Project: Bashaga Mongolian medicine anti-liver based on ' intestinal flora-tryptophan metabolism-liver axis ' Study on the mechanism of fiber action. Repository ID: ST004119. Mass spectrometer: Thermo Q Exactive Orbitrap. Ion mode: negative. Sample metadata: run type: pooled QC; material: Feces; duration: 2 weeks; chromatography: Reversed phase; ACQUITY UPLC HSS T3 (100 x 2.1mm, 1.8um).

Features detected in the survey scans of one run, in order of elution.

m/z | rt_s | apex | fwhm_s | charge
510.3155 | 226 | 1.1e5 | 30 | -
365.1627 | 226 | 6.3e4 | 15 | -
283.0612 | 230 | 3.6e5 | 9 | -
255.1600 | 230 | 2.1e5 | 22 | -
238.1080 | 230 | 1.5e5 | 15 | -
419.3125 | 230 | 1.1e5 | 6 | -
467.2111 | 230 | 7.5e4 | 19 | -
461.2761 | 230 | 6.5e4 | 22 | -
257.0818 | 232 | 4.3e5 | 6 | -
673.2913 | 232 | 4.3e5 | 11 | -
269.1759 | 232 | 3.8e5 | 11 | -
139.1117 | 232 | 3.4e5 | 9 | -
463.3067 | 232 | 3.2e5 | 15 | -
353.2335 | 232 | 3.1e5 | 17 | -
401.2544 | 232 | 3.0e5 | 11 | -
877.3654 | 232 | 2.9e5 | 11 | 1
607.3138 | 232 | 2.8e5 | 9 | -
413.2557 | 232 | 2.7e5 | 26 | -
223.0945 | 232 | 2.4e5 | 9 | -
411.2061 | 232 | 2.3e5 | 9 | -
295.1550 | 232 | 2.3e5 | 11 | -
316.1351 | 232 | 2.3e5 | 17 | 2
585.2353 | 232 | 2.2e5 | 11 | -
551.2681 | 232 | 2.0e5 | 6 | -
475.3064 | 232 | 1.9e5 | 26 | -
940.3621 | 232 | 1.8e5 | 9 | -
183.1019 | 232 | 1.5e5 | 11 | -
407.2439 | 232 | 1.2e5 | 9 | -
469.2634 | 232 | 1.2e5 | 9 | -
309.1708 | 232 | 9.9e4 | 15 | -
558.3102 | 232 | 9.0e4 | 11 | -
524.3304 | 232 | 8.1e4 | 28 | -
533.3122 | 232 | 7.6e4 | 39 | -
443.1741 | 232 | 6.8e4 | 11 | -
335.1866 | 232 | 5.5e4 | 37 | -
427.1790 | 232 | 4.6e4 | 15 | -
239.0922 | 234 | 1.5e5 | 13 | -
615.2343 | 234 | 1.0e5 | 9 | -
355.2128 | 234 | 6.9e4 | 24 | -
629.2605 | 236 | 1.7e5 | 11 | -
399.1847 | 236 | 1.4e5 | 11 | -
643.2393 | 236 | 1.0e5 | 17 | -
519.3167 | 236 | 6.2e4 | 19 | -
611.3446 | 239 | 3.8e5 | 13 | 1
486.2712 | 239 | 2.9e5 | 11 | 1
459.2518 | 239 | 2.8e5 | 7 | -
569.3150 | 239 | 2.7e5 | 11 | -
491.2633 | 239 | 2.6e5 | 11 | -
613.2294 | 239 | 1.9e5 | 9 | -
213.1127 | 239 | 1.5e5 | 15 | -
466.3255 | 239 | 1.1e5 | 15 | -
311.1865 | 239 | 9.8e4 | 33 | -
393.2647 | 239 | 8.5e4 | 19 | -
345.1709 | 239 | 8.1e4 | 9 | -
416.1825 | 239 | 5.2e4 | 20 | -
511.2738 | 239 | 5.0e4 | 11 | -
535.3278 | 241 | 4.3e5 | 9 | 1
419.2441 | 241 | 4.1e5 | 9 | 1
523.3041 | 241 | 3.2e5 | 39 | -
403.2494 | 241 | 3.0e5 | 20 | 1
433.2593 | 241 | 2.5e5 | 11 | 1
467.2317 | 241 | 2.5e5 | 7 | -
477.2857 | 241 | 2.5e5 | 17 | -
347.1515 | 241 | 2.4e5 | 15 | 1
435.2748 | 241 | 2.4e5 | 9 | -
466.2661 | 241 | 2.3e5 | 9 | -
393.2284 | 241 | 2.3e5 | 24 | -
164.8351 | 241 | 2.2e5 | 39 | -
461.2910 | 241 | 2.1e5 | 22 | 1
379.2490 | 241 | 2.1e5 | 24 | -
583.2189 | 241 | 2.1e5 | 9 | -
449.2544 | 241 | 2.1e5 | 11 | -
491.3018 | 241 | 2.0e5 | 30 | 1
475.2685 | 241 | 1.8e5 | 26 | -
445.3284 | 241 | 1.7e5 | 7 | -
493.3175 | 241 | 1.6e5 | 43 | -
359.2806 | 241 | 1.5e5 | 9 | -
528.3177 | 241 | 1.3e5 | 9 | -
421.2262 | 241 | 1.3e5 | 9 | -
159.8776 | 241 | 1.2e5 | 35 | -
449.2906 | 241 | 1.2e5 | 11 | -
401.2333 | 241 | 1.1e5 | 11 | -
465.2495 | 241 | 1.1e5 | 9 | -
501.2848 | 241 | 9.9e4 | 15 | -
451.2344 | 241 | 9.2e4 | 9 | -
541.2838 | 241 | 8.0e4 | 17 | -
481.2801 | 241 | 8.0e4 | 11 | -
399.1475 | 241 | 7.4e4 | 11 | -
523.3638 | 241 | 7.0e4 | 15 | -
465.2864 | 241 | 6.3e4 | 17 | -
509.3487 | 241 | 5.9e4 | 13 | -
417.2493 | 241 | 5.5e4 | 26 | -
425.2547 | 241 | 5.4e4 | 24 | -
427.2338 | 241 | 5.4e4 | 9 | -
559.2930 | 241 | 5.2e4 | 9 | -
435.2389 | 241 | 5.1e4 | 15 | -
549.3435 | 241 | 5.0e4 | 28 | -
303.1274 | 241 | 3.7e4 | 13 | -
567.2993 | 243 | 4.8e5 | 9 | -
137.0233 | 243 | 3.7e5 | 11 | -
473.3272 | 243 | 2.2e5 | 9 | -
293.1395 | 243 | 2.0e5 | 9 | -
555.2993 | 243 | 1.8e5 | 11 | 1
273.0769 | 243 | 1.8e5 | 9 | -
429.1943 | 243 | 1.4e5 | 13 | -
473.0726 | 243 | 1.0e5 | 9 | -
414.2320 | 243 | 9.7e4 | 9 | -
161.8747 | 243 | 6.9e4 | 44 | -
129.0181 | 243 | 2.7e4 | 22 | -
279.1602 | 245 | 2.9e5 | 9 | -
425.3023 | 245 | 2.7e5 | 11 | -
361.2860 | 245 | 1.7e5 | 9 | -
245.0481 | 245 | 6.7e4 | 13 | -
342.2004 | 245 | 5.7e4 | 9 | -
102.9474 | 247 | 3.2e5 | 20 | -
517.0985 | 247 | 2.4e5 | 9 | -
503.3378 | 247 | 2.1e5 | 11 | -
507.2047 | 247 | 2.0e5 | 11 | -
429.3332 | 247 | 1.8e5 | 9 | -
553.3386 | 247 | 1.7e5 | 17 | -
553.3193 | 247 | 1.2e5 | 11 | -
316.1168 | 247 | 1.0e5 | 20 | 2
134.0348 | 247 | 8.3e4 | 11 | -
278.6065 | 247 | 5.4e4 | 20 | -
283.1916 | 247 | 4.6e4 | 17 | -
476.2713 | 247 | 3.9e4 | 22 | -
553.2840 | 250 | 4.5e5 | 13 | 1
271.1340 | 250 | 3.7e5 | 9 | -
367.2489 | 250 | 3.2e5 | 9 | -
497.3485 | 250 | 1.2e5 | 11 | -
277.1082 | 250 | 9.5e4 | 15 | -
331.1553 | 250 | 6.9e4 | 13 | -
181.1226 | 250 | 6.0e4 | 13 | -
371.1531 | 250 | 5.3e4 | 15 | -
473.2543 | 250 | 4.7e4 | 46 | -
471.2751 | 250 | 4.5e4 | 9 | -
243.8990 | 252 | 4.8e5 | 20 | -
293.1065 | 252 | 3.3e5 | 11 | -
226.8235 | 252 | 2.4e5 | 20 | -
355.2489 | 252 | 2.0e5 | 11 | -
347.1863 | 252 | 2.0e5 | 9 | -
255.8220 | 252 | 2.0e5 | 18 | -
257.8191 | 252 | 2.0e5 | 18 | -
245.8946 | 252 | 1.8e5 | 20 | -
178.8331 | 252 | 1.4e5 | 24 | -
134.8935 | 252 | 1.3e5 | 35 | -
343.1188 | 252 | 1.3e5 | 15 | -
212.8840 | 252 | 1.0e5 | 15 | -
211.0969 | 252 | 9.6e4 | 11 | -
208.9358 | 252 | 8.4e4 | 28 | -
153.8675 | 252 | 7.6e4 | 11 | -
114.9328 | 252 | 5.0e4 | 48 | -
145.9297 | 252 | 4.9e4 | 35 | -
158.8457 | 252 | 4.5e4 | 13 | -
525.1401 | 252 | 4.3e4 | 11 | -
123.0075 | 252 | 3.6e4 | 24 | -
605.2979 | 252 | 3.5e4 | 11 | -
401.9284 | 254 | 4.2e5 | 9 | -
403.9252 | 254 | 3.7e5 | 9 | -
183.1382 | 254 | 2.3e5 | 9 | -
581.2787 | 254 | 1.8e5 | 15 | 1
569.3150 | 254 | 1.7e5 | 9 | -
177.0548 | 254 | 1.1e5 | 7 | -
366.2367 | 254 | 1.0e5 | 11 | -
452.2739 | 254 | 7.8e4 | 50 | -
357.2284 | 254 | 7.0e4 | 26 | -
486.2942 | 254 | 4.6e4 | 11 | -
372.2475 | 254 | 3.6e4 | 39 | -
545.2785 | 254 | 3.4e4 | 15 | -
506.3208 | 254 | 2.9e4 | 11 | -
299.0560 | 256 | 2.0e5 | 9 | -
517.3171 | 256 | 1.1e5 | 15 | 1
815.5667 | 256 | 1.0e5 | 13 | -
115.0388 | 256 | 4.9e4 | 22 | -
240.0745 | 256 | 2.3e4 | 11 | -
465.3219 | 258 | 4.4e5 | 17 | -
323.1862 | 258 | 3.7e5 | 13 | -
421.1868 | 258 | 2.4e5 | 9 | -
491.1192 | 258 | 2.2e5 | 6 | -
357.1342 | 258 | 1.6e5 | 9 | -
327.1238 | 258 | 1.1e5 | 9 | -
435.2863 | 258 | 1.1e5 | 11 | -
163.0391 | 258 | 7.6e4 | 13 | -
374.1722 | 258 | 5.8e4 | 20 | -
122.0235 | 258 | 5.2e4 | 167 | -
408.7884 | 258 | 3.0e4 | 15 | -
457.9547 | 260 | 4.5e5 | 15 | -
363.2177 | 260 | 4.2e5 | 9 | -
501.3223 | 260 | 1.7e5 | 11 | -
503.3015 | 263 | 2.5e5 | 13 | 1
106.0397 | 263 | 2.0e5 | 20 | -
565.2475 | 263 | 1.9e5 | 11 | -
403.2699 | 263 | 1.1e5 | 13 | -
147.9380 | 263 | 5.2e4 | 46 | -
373.1689 | 265 | 2.5e5 | 24 | -
941.5100 | 265 | 2.4e5 | 9 | 1
149.9934 | 265 | 1.0e5 | 26 | -
459.0932 | 265 | 8.1e4 | 9 | -
487.2374 | 265 | 7.4e4 | 44 | -
467.2103 | 265 | 5.4e4 | 9 | -
